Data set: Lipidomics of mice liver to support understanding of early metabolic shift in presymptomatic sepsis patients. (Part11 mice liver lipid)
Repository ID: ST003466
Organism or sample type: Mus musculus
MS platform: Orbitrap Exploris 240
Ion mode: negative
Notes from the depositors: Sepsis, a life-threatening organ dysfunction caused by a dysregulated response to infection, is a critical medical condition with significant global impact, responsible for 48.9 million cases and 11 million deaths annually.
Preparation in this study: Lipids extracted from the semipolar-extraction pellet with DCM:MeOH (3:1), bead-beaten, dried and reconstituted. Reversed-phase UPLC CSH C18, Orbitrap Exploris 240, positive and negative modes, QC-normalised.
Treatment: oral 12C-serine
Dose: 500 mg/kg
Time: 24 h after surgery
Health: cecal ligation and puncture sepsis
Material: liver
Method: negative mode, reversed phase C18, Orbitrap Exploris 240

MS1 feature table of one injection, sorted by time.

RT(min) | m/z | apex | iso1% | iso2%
0.53 | 261.892 | 9.7e4 | - | -
0.53 | 217.866 | 9.3e4 | - | -
0.53 | 263.889 | 7.9e4 | - | -
0.54 | 228.846 | 2.8e5 | - | -
0.54 | 280.825 | 2.2e5 | - | -
0.54 | 230.843 | 1.8e5 | - | -
0.54 | 259.816 | 1.8e5 | - | -
0.54 | 215.868 | 1.5e5 | - | -
0.54 | 209.834 | 1.4e5 | - | -
0.54 | 219.950 | 1.4e5 | - | -
0.54 | 242.852 | 1.1e5 | - | -
0.54 | 299.866 | 1.0e5 | - | -
0.54 | 223.927 | 9.6e4 | - | -
0.54 | 229.920 | 7.1e4 | - | -
0.56 | 243.062 | 2.8e5 | - | -
0.56 | 267.073 | 2.4e5 | - | -
0.56 | 384.935 | 9.1e4 | - | -
0.56 | 280.952 | 7.9e4 | - | -
0.56 | 238.932 | 7.4e4 | - | -
0.56 | 295.025 | 6.7e4 | - | -
0.56 | 368.889 | 6.3e4 | - | -
0.57 | 310.931 | 3.5e5 | - | -
0.57 | 378.918 | 3.5e5 | - | -
0.57 | 394.892 | 2.8e5 | - | -
0.57 | 316.948 | 2.3e5 | - | -
0.57 | 264.934 | 1.8e5 | - | -
0.57 | 294.954 | 1.8e5 | 19 | -
0.57 | 332.922 | 1.6e5 | - | -
0.57 | 362.941 | 1.6e5 | 21 | -
0.57 | 462.880 | 1.5e5 | - | -
0.57 | 530.867 | 1.4e5 | - | -
0.57 | 546.841 | 1.3e5 | - | -
0.57 | 446.905 | 1.1e5 | - | -
0.57 | 614.828 | 1.1e5 | - | -
0.57 | 598.854 | 1.0e5 | - | -
0.57 | 484.870 | 9.3e4 | - | -
0.57 | 348.895 | 9.2e4 | - | -
0.57 | 682.815 | 8.5e4 | - | -
0.57 | 400.909 | 8.5e4 | - | -
0.57 | 698.789 | 8.2e4 | - | -
0.57 | 478.853 | 8.0e4 | - | -
0.57 | 514.892 | 7.9e4 | - | -
0.57 | 312.095 | 7.9e4 | - | -
0.57 | 468.896 | 7.8e4 | - | -
0.57 | 630.802 | 7.7e4 | - | -
0.57 | 568.832 | 7.3e4 | - | -
0.57 | 562.815 | 7.1e4 | - | -
0.57 | 666.841 | 7.1e4 | - | -
0.57 | 608.811 | 6.8e4 | - | -
0.57 | 248.925 | 6.7e4 | - | -
0.57 | 766.777 | 6.7e4 | - | -
0.57 | 416.883 | 6.6e4 | - | -
0.57 | 636.819 | 6.6e4 | - | -
0.58 | 226.966 | 3.1e5 | 18 | -
0.58 | 326.905 | 1.3e5 | - | -
0.58 | 660.824 | 9.2e4 | - | -
0.58 | 410.866 | 8.9e4 | - | -
0.58 | 744.786 | 8.8e4 | - | -
0.58 | 676.798 | 7.9e4 | - | -
0.58 | 258.917 | 6.2e4 | - | -
0.59 | 592.837 | 1.3e5 | - | -
0.59 | 524.850 | 1.1e5 | - | -
0.60 | 456.863 | 1.5e5 | - | -
0.62 | 272.959 | 1.2e5 | - | -
0.62 | 290.933 | 8.8e4 | - | -
0.62 | 251.966 | 7.4e4 | - | -
0.62 | 722.794 | 6.2e4 | - | -
0.64 | 228.960 | 3.0e5 | - | -
0.64 | 342.992 | 1.9e5 | - | -
0.64 | 230.958 | 1.6e5 | - | -
0.64 | 329.927 | 1.1e5 | - | -
0.64 | 260.932 | 1.0e5 | - | -
0.64 | 262.930 | 7.1e4 | - | -
0.65 | 282.010 | 1.8e5 | - | -
0.65 | 283.006 | 1.1e5 | - | -
0.65 | 330.992 | 8.6e4 | - | -
0.65 | 375.932 | 8.2e4 | - | -
0.65 | 215.869 | 7.8e4 | - | -
0.65 | 219.060 | 6.4e4 | - | -
0.65 | 309.963 | 6.0e4 | - | -
0.66 | 299.934 | 1.5e5 | - | -
0.66 | 289.906 | 1.0e5 | - | -
0.66 | 365.904 | 8.4e4 | 30 | 81
0.66 | 291.903 | 7.2e4 | - | -
0.68 | 533.312 | 1.8e5 | 35 | -
0.69 | 321.059 | 1.1e5 | - | -
0.69 | 257.819 | 5.9e4 | - | -
0.70 | 323.970 | 3.7e5 | - | -
0.70 | 297.047 | 1.8e5 | - | -
0.70 | 304.958 | 1.5e5 | - | -
0.70 | 403.946 | 1.2e5 | - | -
0.70 | 205.840 | 9.9e4 | - | -
0.70 | 254.957 | 8.8e4 | - | -
0.71 | 267.002 | 1.6e5 | - | -
0.71 | 269.000 | 8.0e4 | - | -
0.71 | 293.046 | 7.6e4 | - | -
0.71 | 255.822 | 6.4e4 | - | -
0.72 | 325.967 | 1.6e5 | - | -
0.73 | 297.107 | 3.3e5 | - | -
0.73 | 201.071 | 2.6e5 | - | -
